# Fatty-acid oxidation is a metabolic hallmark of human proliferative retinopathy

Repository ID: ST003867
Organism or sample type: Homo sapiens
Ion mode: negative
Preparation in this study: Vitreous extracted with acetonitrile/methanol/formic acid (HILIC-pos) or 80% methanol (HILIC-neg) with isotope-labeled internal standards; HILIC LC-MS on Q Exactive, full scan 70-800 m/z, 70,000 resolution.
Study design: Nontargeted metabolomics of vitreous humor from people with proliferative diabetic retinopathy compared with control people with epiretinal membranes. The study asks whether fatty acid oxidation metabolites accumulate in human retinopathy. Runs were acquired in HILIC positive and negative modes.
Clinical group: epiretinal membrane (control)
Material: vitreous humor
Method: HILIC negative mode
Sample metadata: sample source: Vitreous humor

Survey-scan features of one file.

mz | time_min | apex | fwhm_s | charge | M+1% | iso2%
164.464 | 3.96 | 2.1e5 | 2 | - | - | -
283.086 | 3.96 | 2.0e5 | 1 | - | - | -
74.962 | 3.96 | 1.5e5 | 2 | - | - | -
137.036 | 3.96 | 1.5e5 | 1 | - | - | -
474.996 | 3.96 | 1.5e5 | 2 | - | - | -
150.887 | 3.96 | 9.6e5 | 1 | - | - | -
256.934 | 3.96 | 6.6e5 | 3 | - | - | -
256.532 | 3.96 | 4.5e5 | 3 | - | - | -
340.935 | 3.96 | 4.4e5 | 3 | - | - | -
234.887 | 3.96 | 3.3e5 | 3 | - | - | -
422.938 | 3.96 | 2.8e5 | 2 | - | - | -
310.989 | 3.96 | 2.8e5 | 4 | - | - | -
285.047 | 3.96 | 2.4e5 | 1 | - | - | -
104.954 | 3.96 | 2.2e5 | 4 | - | - | -
396.896 | 3.96 | 1.9e5 | 2 | - | - | -
298.924 | 3.96 | 1.8e5 | 2 | - | - | -
316.592 | 3.96 | 1.4e5 | 2 | - | - | -
286.912 | 3.96 | 6.3e5 | 1 | - | - | -
87.009 | 3.96 | 5.7e5 | 6 | - | - | -
102.957 | 3.96 | 5.5e5 | 5 | - | - | -
314.893 | 3.96 | 3.9e5 | 3 | - | - | -
154.947 | 3.96 | 3.8e5 | 1 | - | - | -
604.896 | 3.96 | 3.3e5 | 2 | - | - | -
420.941 | 3.96 | 3.3e5 | 3 | - | - | -
296.927 | 3.96 | 1.8e5 | 3 | - | - | -
256.539 | 3.96 | 1.7e5 | 3 | - | - | -
374.849 | 3.96 | 1.5e5 | 2 | - | - | -
79.410 | 3.96 | 1.4e5 | 2 | - | - | -
258.931 | 3.97 | 4.2e5 | 3 | - | - | -
133.051 | 3.97 | 2.1e5 | 1 | - | - | -
144.067 | 3.97 | 1.9e5 | 1 | - | - | -
250.835 | 3.97 | 1.8e5 | 2 | - | - | -
398.894 | 3.97 | 1.7e5 | 1 | - | - | -
274.879 | 3.97 | 1.6e5 | 2 | - | - | -
316.890 | 3.97 | 4.8e5 | 3 | - | - | -
174.931 | 3.97 | 4.2e5 | 3 | - | - | -
232.890 | 3.97 | 3.9e5 | 2 | - | - | -
290.848 | 3.97 | 3.5e5 | 3 | - | - | -
176.928 | 3.97 | 3.0e5 | 2 | - | - | -
294.843 | 3.97 | 1.7e5 | 2 | - | - | -
318.887 | 3.97 | 1.6e5 | 2 | - | - | -
88.040 | 3.97 | 1.4e5 | 2 | - | - | -
344.904 | 3.97 | 1.4e5 | 2 | - | - | -
197.808 | 3.98 | 1.4e6 | 4 | - | - | -
160.062 | 3.98 | 8.3e5 | 2 | - | - | -
255.822 | 3.98 | 6.9e5 | 2 | - | - | -
257.819 | 3.98 | 6.7e5 | 3 | - | - | -
186.114 | 3.98 | 3.3e5 | 3 | - | - | -
135.895 | 3.98 | 3.1e5 | 2 | - | - | -
290.991 | 3.98 | 2.4e5 | 1 | - | - | -
199.171 | 3.98 | 1.6e5 | 2 | - | - | -
206.939 | 3.98 | 1.6e5 | 2 | - | - | -
170.833 | 3.98 | 1.5e5 | 2 | - | - | -
317.094 | 3.98 | 1.5e5 | 3 | - | - | -
264.897 | 3.98 | 1.4e5 | 2 | - | - | -
322.856 | 3.98 | 1.4e5 | 2 | - | - | -
316.063 | 3.98 | 1.3e5 | 2 | - | - | -
195.811 | 3.98 | 1.3e6 | 3 | - | - | -
468.327 | 3.98 | 1.2e6 | 3 | 1 | 36 | 4
136.892 | 3.98 | 9.8e5 | 3 | - | - | -
199.805 | 3.98 | 7.8e5 | 2 | - | - | -
292.846 | 3.98 | 4.4e5 | 3 | - | - | -
117.976 | 3.98 | 4.3e5 | 4 | - | - | -
151.007 | 3.98 | 3.9e5 | 2 | - | - | -
274.052 | 3.98 | 3.6e5 | 5 | - | - | -
254.080 | 3.98 | 3.5e5 | 2 | - | - | -
224.989 | 3.98 | 2.0e5 | 2 | - | - | -
201.802 | 3.98 | 2.0e5 | 2 | - | - | -
292.989 | 3.98 | 1.9e5 | 2 | - | - | -
132.868 | 3.98 | 1.9e5 | 2 | - | - | -
169.834 | 3.98 | 1.9e5 | 2 | - | - | -
167.837 | 3.98 | 1.7e5 | 2 | - | - | -
309.171 | 3.98 | 1.5e5 | 2 | - | - | -
157.908 | 3.98 | 1.4e5 | 1 | - | - | -
175.025 | 3.98 | 1.4e5 | 1 | - | - | -
293.176 | 3.98 | 1.3e5 | 1 | - | - | -
128.892 | 3.99 | 7.7e5 | 1 | - | - | -
444.674 | 3.99 | 4.5e5 | 4 | - | - | -
205.017 | 3.99 | 4.0e5 | 3 | - | - | -
560.593 | 3.99 | 2.8e5 | 3 | - | - | -
204.942 | 3.99 | 2.3e5 | 4 | - | - | -
262.900 | 3.99 | 2.2e5 | 2 | - | - | -
562.590 | 3.99 | 1.6e5 | 3 | - | - | -
502.633 | 3.99 | 3.2e5 | 3 | - | - | -
145.014 | 3.99 | 2.2e5 | 3 | - | - | -
440.680 | 3.99 | 2.0e5 | 2 | - | - | -
158.046 | 3.99 | 1.9e5 | 2 | - | - | -
122.249 | 3.99 | 1.8e5 | 2 | - | - | -
214.079 | 3.99 | 1.8e5 | 2 | - | - | -
277.052 | 3.99 | 1.7e5 | 2 | - | - | -
132.900 | 3.99 | 1.5e5 | 2 | - | - | -
148.980 | 3.99 | 1.6e6 | 2 | - | - | -
219.107 | 3.99 | 4.2e5 | 2 | - | - | -
116.035 | 3.99 | 2.4e5 | 6 | - | - | -
132.996 | 3.99 | 1.8e5 | 2 | - | - | -
558.596 | 3.99 | 1.7e5 | 2 | - | - | -
219.845 | 3.99 | 1.7e5 | 2 | - | - | -
192.959 | 3.99 | 1.6e5 | 4 | - | - | -
223.950 | 3.99 | 1.3e5 | 3 | - | - | -
222.950 | 4.00 | 8.2e5 | 4 | - | - | -
328.757 | 4.00 | 7.8e5 | 5 | - | - | -
330.754 | 4.00 | 3.8e5 | 4 | - | - | -
446.671 | 4.00 | 3.1e5 | 4 | - | - | -
178.051 | 4.00 | 3.0e5 | 4 | - | - | -
388.713 | 4.00 | 2.8e5 | 4 | - | - | -
504.630 | 4.00 | 2.5e5 | 4 | - | - | -
229.030 | 4.00 | 1.7e5 | 6 | - | - | -
117.056 | 4.00 | 1.5e5 | 2 | - | - | -
272.795 | 4.00 | 8.8e5 | 9 | - | - | -
384.719 | 4.00 | 4.5e5 | 4 | - | - | -
386.716 | 4.00 | 4.1e5 | 4 | - | - | -
500.635 | 4.00 | 2.7e5 | 2 | - | - | -
382.722 | 4.00 | 2.2e5 | 2 | - | - | -
136.878 | 4.00 | 2.0e5 | 3 | - | - | -
326.760 | 4.01 | 9.5e5 | 5 | - | - | -
324.763 | 4.01 | 6.0e5 | 5 | - | - | -
442.677 | 4.01 | 4.0e5 | 4 | - | - | -
262.945 | 4.01 | 3.0e5 | 3 | - | - | -
259.041 | 4.01 | 1.9e5 | 3 | - | - | -
274.792 | 4.01 | 1.6e5 | 3 | - | - | -
235.028 | 4.01 | 8.6e5 | 2 | - | - | -
186.046 | 4.01 | 4.9e5 | 4 | - | - | -
240.984 | 4.01 | 4.4e5 | 3 | - | - | -
224.947 | 4.01 | 4.0e5 | 4 | - | - | -
262.060 | 4.01 | 2.6e5 | 6 | - | - | -
185.994 | 4.01 | 2.2e5 | 1 | - | - | -
251.042 | 4.01 | 1.6e5 | 4 | - | - | -
264.942 | 4.01 | 1.4e5 | 2 | - | - | -
222.012 | 4.02 | 1.6e6 | 2 | 1 | 19 | -
138.875 | 4.02 | 2.0e5 | 3 | - | - | -
133.772 | 4.02 | 1.9e5 | 3 | - | - | -
192.998 | 4.02 | 1.4e5 | 3 | - | - | -
322.957 | 4.02 | 2.0e5 | 3 | - | - | -
190.072 | 4.02 | 1.4e5 | 1 | - | - | -
313.005 | 4.03 | 1.3e6 | 2 | 1 | 12 | 11
126.020 | 4.03 | 1.2e6 | 2 | 1 | 4 | -
286.935 | 4.03 | 7.8e5 | 4 | - | - | -
129.019 | 4.03 | 3.2e5 | 3 | - | - | -
214.836 | 4.03 | 2.8e5 | 14 | - | - | -
128.892 | 4.03 | 1.2e6 | 3 | - | - | -
144.030 | 4.03 | 1.1e6 | 3 | - | - | -
227.968 | 4.03 | 5.0e5 | 4 | 1 | 12 | -
415.074 | 4.03 | 2.5e5 | 2 | - | - | -
132.996 | 4.03 | 1.6e5 | 2 | - | - | -
263.023 | 4.03 | 1.4e6 | 3 | 1 | 6 | -
212.839 | 4.03 | 1.2e6 | 15 | - | - | -
341.001 | 4.03 | 7.0e5 | 3 | - | - | -
305.945 | 4.03 | 6.4e5 | 4 | 1 | 16 | -
376.967 | 4.03 | 6.4e5 | 3 | 1 | 20 | 9
318.962 | 4.03 | 6.1e5 | 3 | 1 | 22 | 8
306.943 | 4.03 | 5.2e5 | 2 | - | - | -
82.030 | 4.03 | 3.8e5 | 3 | - | - | -
421.030 | 4.03 | 2.1e5 | 2 | - | - | -
149.991 | 4.03 | 2.0e5 | 2 | - | - | -
340.923 | 4.03 | 1.4e5 | 2 | - | - | -
134.865 | 4.03 | 1.4e5 | 1 | - | - | -
135.030 | 4.03 | 1.3e5 | 4 | - | - | -
310.902 | 4.04 | 9.5e5 | 4 | - | - | -
292.892 | 4.04 | 8.5e5 | 6 | - | - | -
140.976 | 4.04 | 8.0e5 | 2 | - | - | -
311.902 | 4.04 | 2.3e5 | 4 | - | - | -
370.869 | 4.04 | 2.1e5 | 7 | - | - | -
261.848 | 4.04 | 1.6e5 | 3 | - | - | -
294.889 | 4.04 | 1.5e5 | 2 | - | - | -
90.896 | 4.04 | 1.5e5 | 2 | - | - | -
128.892 | 4.04 | 1.1e6 | 1 | - | - | -
378.929 | 4.04 | 2.3e5 | 2 | - | - | -
400.934 | 4.04 | 1.7e5 | 1 | - | - | -
87.209 | 4.04 | 1.6e5 | 2 | - | - | -
137.413 | 4.04 | 1.5e5 | 3 | - | - | -
99.227 | 4.04 | 1.4e5 | 2 | - | - | -
144.763 | 4.04 | 1.4e5 | 3 | - | - | -
263.845 | 4.05 | 2.1e5 | 9 | - | - | -
265.842 | 4.05 | 1.5e5 | 3 | - | - | -
70.946 | 4.05 | 8.3e5 | 3 | - | - | -
424.880 | 4.05 | 1.5e5 | 3 | - | - | -
312.899 | 4.05 | 1.4e5 | 4 | - | - | -
99.926 | 4.06 | 1.4e5 | 8 | - | - | -
142.973 | 4.06 | 1.4e6 | 3 | - | - | -
187.073 | 4.06 | 2.3e5 | 3 | - | - | -
293.891 | 4.07 | 1.7e5 | 4 | - | - | -
472.900 | 4.07 | 1.6e5 | 6 | - | - | -
90.993 | 4.07 | 2.8e5 | 7 | - | - | -
358.462 | 4.07 | 1.5e5 | 4 | - | - | -
212.066 | 4.07 | 1.4e5 | 2 | - | - | -
359.461 | 4.07 | 1.4e5 | 3 | - | - | -
133.051 | 4.07 | 1.4e5 | 5 | - | - | -
74.940 | 4.08 | 2.6e5 | 7 | - | - | -
258.890 | 4.08 | 2.3e5 | 10 | - | - | -
359.941 | 4.08 | 1.9e5 | 5 | - | - | -
147.928 | 4.08 | 1.5e5 | 4 | - | - | -
140.976 | 4.08 | 1.7e6 | 3 | - | - | -
144.970 | 4.08 | 6.1e5 | 7 | - | - | -
168.963 | 4.08 | 2.4e5 | 8 | - | - | -
149.046 | 4.08 | 1.5e5 | 5 | - | - | -
336.916 | 4.08 | 1.4e5 | 1 | - | - | -
331.919 | 4.08 | 1.4e5 | 2 | - | - | -
72.943 | 4.09 | 1.1e6 | 4 | - | - | -
260.887 | 4.09 | 1.7e5 | 7 | - | - | -
146.046 | 4.09 | 6.1e5 | 6 | - | - | -
123.949 | 4.09 | 5.3e5 | 7 | - | - | -
205.887 | 4.09 | 4.7e5 | 10 | - | - | -
130.902 | 4.09 | 4.7e5 | 7 | - | - | -
202.929 | 4.09 | 4.5e5 | 7 | - | - | -
311.894 | 4.09 | 2.1e5 | 9 | - | - | -
156.944 | 4.09 | 1.9e5 | 8 | - | - | -
91.967 | 4.09 | 1.8e5 | 5 | - | - | -
388.440 | 4.09 | 1.6e5 | 3 | - | - | -
70.946 | 4.10 | 1.4e6 | 6 | - | - | -
268.901 | 4.10 | 8.1e5 | 8 | - | - | -
89.970 | 4.10 | 7.9e5 | 7 | - | - | -
197.973 | 4.10 | 5.2e5 | 7 | - | - | -
203.890 | 4.10 | 3.9e5 | 9 | - | - | -
217.083 | 4.10 | 3.1e5 | 6 | - | - | -
308.935 | 4.10 | 2.6e5 | 7 | - | - | -
289.909 | 4.10 | 2.3e5 | 11 | - | - | -
361.939 | 4.10 | 1.8e5 | 5 | - | - | -
127.943 | 4.10 | 1.8e5 | 7 | - | - | -
145.931 | 4.10 | 1.5e5 | 4 | - | - | -
87.973 | 4.10 | 1.3e6 | 7 | - | - | -
72.943 | 4.10 | 1.2e6 | 4 | - | - | -
193.979 | 4.10 | 9.2e5 | 6 | - | - | -
198.935 | 4.10 | 7.4e5 | 7 | - | - | -
125.946 | 4.10 | 5.4e5 | 7 | - | - | -
128.905 | 4.10 | 4.1e5 | 8 | - | - | -
292.946 | 4.10 | 4.1e5 | 7 | - | - | -
310.912 | 4.10 | 3.9e5 | 6 | - | - | -
306.938 | 4.10 | 2.7e5 | 6 | - | - | -
108.920 | 4.10 | 2.5e5 | 7 | - | - | -
248.979 | 4.10 | 2.3e5 | 5 | - | - | -
106.923 | 4.10 | 2.1e5 | 6 | - | - | -
255.932 | 4.10 | 2.1e5 | 6 | - | - | -
467.945 | 4.10 | 2.0e5 | 5 | - | - | -
250.976 | 4.10 | 2.0e5 | 4 | - | - | -
301.983 | 4.10 | 1.7e5 | 4 | - | - | -
251.938 | 4.10 | 1.7e5 | 6 | - | - | -
246.982 | 4.10 | 1.7e5 | 4 | - | - | -
465.949 | 4.10 | 1.6e5 | 1 | - | - | -
256.893 | 4.10 | 1.6e5 | 6 | - | - | -
330.962 | 4.10 | 1.4e5 | 6 | - | - | -
195.976 | 4.10 | 1.1e6 | 7 | - | - | -
207.884 | 4.10 | 2.3e5 | 9 | - | - | -
331.961 | 4.10 | 2.0e5 | 4 | - | - | -
303.980 | 4.10 | 1.6e5 | 4 | - | - | -
199.970 | 4.10 | 1.4e5 | 5 | - | - | -
364.416 | 4.10 | 1.4e5 | 3 | - | - | -
200.932 | 4.11 | 8.1e5 | 8 | - | - | -
246.940 | 4.11 | 5.2e5 | 8 | - | - | -
253.935 | 4.11 | 2.6e5 | 7 | 1 | 28 | -
334.438 | 4.11 | 1.5e5 | 3 | - | - | -
174.962 | 4.11 | 1.4e5 | 7 | - | - | -
332.916 | 4.11 | 1.4e5 | 7 | - | - | -
215.968 | 4.11 | 1.4e5 | 2 | - | - | -
270.898 | 4.12 | 3.2e5 | 7 | - | - | -
357.464 | 4.12 | 1.5e5 | 3 | - | - | -
330.919 | 4.12 | 3.5e5 | 10 | - | - | -
155.947 | 4.12 | 2.9e5 | 9 | - | - | -
156.878 | 4.12 | 2.4e5 | 13 | - | - | -
187.973 | 4.12 | 1.7e5 | 5 | - | - | -
186.974 | 4.13 | 1.5e6 | 8 | - | - | -
214.969 | 4.13 | 1.1e6 | 8 | - | - | -
233.924 | 4.13 | 7.1e5 | 9 | 1 | 17 | 10
234.921 | 4.13 | 5.1e5 | 11 | - | - | -
313.891 | 4.13 | 1.9e5 | 7 | - | - | -
116.035 | 4.13 | 1.8e5 | 3 | - | - | -
276.932 | 4.13 | 1.7e5 | 8 | - | - | -
360.940 | 4.13 | 1.4e5 | 4 | - | - | -
287.912 | 4.13 | 4.6e5 | 11 | 1 | 17 | -
258.921 | 4.13 | 4.4e5 | 8 | - | - | -
346.879 | 4.13 | 1.4e5 | 2 | - | - | -
152.996 | 4.13 | 1.3e5 | 3 | - | - | -
328.923 | 4.14 | 2.5e5 | 8 | - | - | -
290.906 | 4.14 | 1.5e5 | 6 | - | - | -
671.336 | 4.14 | 1.4e5 | 6 | - | - | -
311.912 | 4.14 | 1.4e5 | 3 | - | - | -
144.870 | 4.14 | 2.8e5 | 11 | - | - | -
146.867 | 4.14 | 2.7e5 | 11 | - | - | -
515.297 | 4.15 | 1.9e5 | 9 | - | - | -
486.252 | 4.15 | 1.8e5 | 7 | - | - | -
146.046 | 4.15 | 1.1e6 | 4 | - | - | -
190.924 | 4.15 | 9.6e5 | 8 | - | - | -
489.280 | 4.15 | 7.3e5 | 12 | - | - | -
252.942 | 4.15 | 6.2e5 | 8 | - | - | -
463.265 | 4.15 | 3.3e5 | 13 | - | - | -
364.889 | 4.15 | 2.1e5 | 7 | - | - | -
314.906 | 4.15 | 1.8e5 | 4 | - | - | -
251.945 | 4.15 | 1.8e5 | 5 | - | - | -
130.889 | 4.16 | 1.7e6 | 11 | 1 | 15 | -
198.954 | 4.16 | 2.5e5 | 9 | - | - | -
250.945 | 4.16 | 1.3e6 | 9 | - | - | -
288.909 | 4.16 | 1.3e6 | 11 | - | - | -
174.955 | 4.16 | 5.4e5 | 11 | - | - | -
312.909 | 4.16 | 4.0e5 | 9 | - | - | -
192.921 | 4.16 | 3.6e5 | 7 | - | - | -
173.958 | 4.17 | 8.9e5 | 11 | - | - | -
444.242 | 4.17 | 6.4e5 | 13 | 1 | 22 | -
253.021 | 4.17 | 2.4e5 | 4 | - | - | -
132.996 | 4.17 | 2.0e5 | 3 | - | - | -
490.284 | 4.17 | 1.9e5 | 10 | - | - | -
208.945 | 4.17 | 1.8e5 | 2 | - | - | -
246.057 | 4.17 | 1.5e5 | 5 | - | - | -
329.094 | 4.17 | 1.5e5 | 7 | - | - | -
127.001 | 4.17 | 1.4e6 | 3 | - | - | -
419.210 | 4.17 | 2.8e5 | 12 | - | - | -
129.893 | 4.17 | 2.4e5 | 6 | - | - | -
141.010 | 4.18 | 3.4e5 | 2 | - | - | -
446.239 | 4.18 | 2.5e5 | 10 | - | - | -
530.326 | 4.18 | 2.1e5 | 11 | - | - | -
262.056 | 4.18 | 1.5e5 | 1 | - | - | -
158.847 | 4.18 | 1.4e5 | 3 | - | - | -
265.842 | 4.18 | 1.4e5 | 2 | - | - | -
132.886 | 4.19 | 7.2e5 | 8 | - | - | -
141.012 | 4.19 | 4.2e5 | 1 | - | - | -
468.242 | 4.19 | 2.0e5 | 13 | - | - | -
134.884 | 4.19 | 1.7e5 | 6 | - | - | -
128.892 | 4.19 | 1.7e6 | 6 | - | - | -
263.054 | 4.19 | 1.7e6 | 10 | - | - | -
248.045 | 4.19 | 1.6e6 | 7 | - | - | -
325.019 | 4.19 | 1.1e6 | 10 | 1 | 12 | 36
212.928 | 4.19 | 7.4e5 | 6 | - | - | -
470.257 | 4.19 | 7.3e5 | 13 | 1 | 24 | 42
119.035 | 4.19 | 4.5e5 | 7 | - | - | -
388.712 | 4.19 | 1.7e5 | 3 | - | - | -
250.981 | 4.20 | 2.5e5 | 4 | - | - | -
315.115 | 4.20 | 1.5e5 | 1 | - | - | -
446.671 | 4.20 | 1.7e5 | 5 | - | - | -
277.052 | 4.20 | 1.7e5 | 5 | - | - | -
70.289 | 4.20 | 1.3e5 | 3 | - | - | -
224.947 | 4.21 | 4.3e5 | 7 | - | - | -
251.035 | 4.21 | 3.5e5 | 6 | - | - | -
300.928 | 4.21 | 2.5e5 | 4 | - | - | -
223.950 | 4.21 | 1.8e5 | 2 | - | - | -
201.802 | 4.21 | 1.5e5 | 4 | - | - | -
366.887 | 4.21 | 1.4e5 | 1 | - | - | -
222.950 | 4.21 | 1.1e6 | 4 | - | - | -
513.299 | 4.21 | 4.6e5 | 14 | - | - | -
341.031 | 4.21 | 2.9e5 | 6 | - | - | -
259.041 | 4.21 | 2.2e5 | 5 | - | - | -
330.754 | 4.21 | 2.2e5 | 8 | - | - | -
248.040 | 4.21 | 9.3e5 | 6 | - | - | -
141.011 | 4.21 | 5.9e5 | 3 | - | - | -
250.037 | 4.21 | 3.4e5 | 6 | - | - | -
132.868 | 4.21 | 2.9e5 | 6 | - | - | -
229.030 | 4.21 | 2.5e5 | 6 | - | - | -
128.999 | 4.21 | 2.4e5 | 8 | - | - | -
442.677 | 4.21 | 2.4e5 | 7 | - | - | -
132.996 | 4.21 | 2.4e5 | 2 | - | - | -
251.042 | 4.21 | 2.0e5 | 7 | - | - | -
192.959 | 4.21 | 2.0e5 | 7 | - | - | -
316.063 | 4.21 | 1.4e5 | 6 | - | - | -
129.019 | 4.22 | 1.4e6 | 1 | - | - | -
210.974 | 4.22 | 5.4e5 | 6 | - | - | -
98.967 | 4.22 | 1.9e5 | 2 | - | - | -
91.055 | 4.22 | 1.9e5 | 3 | - | - | -
317.094 | 4.22 | 1.8e5 | 5 | - | - | -
276.049 | 4.22 | 1.6e5 | 3 | - | - | -
132.954 | 4.22 | 1.5e5 | 4 | - | - | -
100.497 | 4.22 | 2.4e5 | 3 | - | - | -
529.294 | 4.22 | 2.3e5 | 9 | - | - | -
167.837 | 4.22 | 1.8e5 | 2 | - | - | -
250.042 | 4.23 | 6.1e5 | 7 | - | - | -
445.226 | 4.23 | 2.0e5 | 12 | - | - | -
502.632 | 4.23 | 1.9e5 | 4 | - | - | -
500.636 | 4.23 | 1.6e5 | 5 | - | - | -
560.593 | 4.23 | 1.4e5 | 3 | - | - | -
543.310 | 4.23 | 1.4e5 | 2 | - | - | -
136.892 | 4.23 | 9.9e5 | 3 | - | - | -
274.052 | 4.23 | 4.3e5 | 5 | - | - | -
173.009 | 4.23 | 4.3e5 | 6 | - | - | -
345.089 | 4.23 | 3.3e5 | 5 | - | - | -
262.061 | 4.23 | 2.8e5 | 8 | - | - | -
173.057 | 4.23 | 2.7e5 | 4 | - | - | -
155.911 | 4.23 | 2.6e5 | 2 | - | - | -
169.834 | 4.23 | 2.3e5 | 2 | - | - | -
71.014 | 4.23 | 2.1e5 | 3 | - | - | -
130.996 | 4.23 | 2.1e5 | 4 | - | - | -
153.869 | 4.23 | 1.9e5 | 3 | - | - | -
224.989 | 4.23 | 1.7e5 | 2 | - | - | -
197.808 | 4.24 | 1.6e6 | 4 | - | - | -
195.811 | 4.24 | 1.2e6 | 4 | - | - | -
199.805 | 4.24 | 8.5e5 | 4 | - | - | -
101.024 | 4.24 | 7.8e5 | 3 | - | - | -
164.836 | 4.24 | 7.1e5 | 13 | - | - | -
130.957 | 4.24 | 3.9e5 | 5 | - | - | -
135.895 | 4.24 | 3.7e5 | 4 | - | - | -
292.846 | 4.24 | 2.9e5 | 3 | - | - | -
314.893 | 4.24 | 2.8e5 | 3 | - | - | -
170.833 | 4.24 | 2.1e5 | 2 | - | - | -
157.908 | 4.24 | 1.9e5 | 2 | - | - | -
132.900 | 4.24 | 1.8e5 | 2 | - | - | -
192.023 | 4.24 | 1.8e5 | 3 | - | - | -
242.176 | 4.24 | 1.5e5 | 6 | - | - | -
261.020 | 4.24 | 1.4e5 | 3 | - | - | -
504.630 | 4.24 | 1.4e5 | 5 | - | - | -
179.046 | 4.24 | 1.4e5 | 1 | - | - | -
174.931 | 4.24 | 2.6e5 | 4 | - | - | -
340.935 | 4.24 | 2.5e5 | 4 | - | - | -
234.887 | 4.24 | 2.2e5 | 3 | - | - | -
316.890 | 4.24 | 2.2e5 | 3 | - | - | -
388.132 | 4.24 | 2.0e5 | 6 | - | - | -
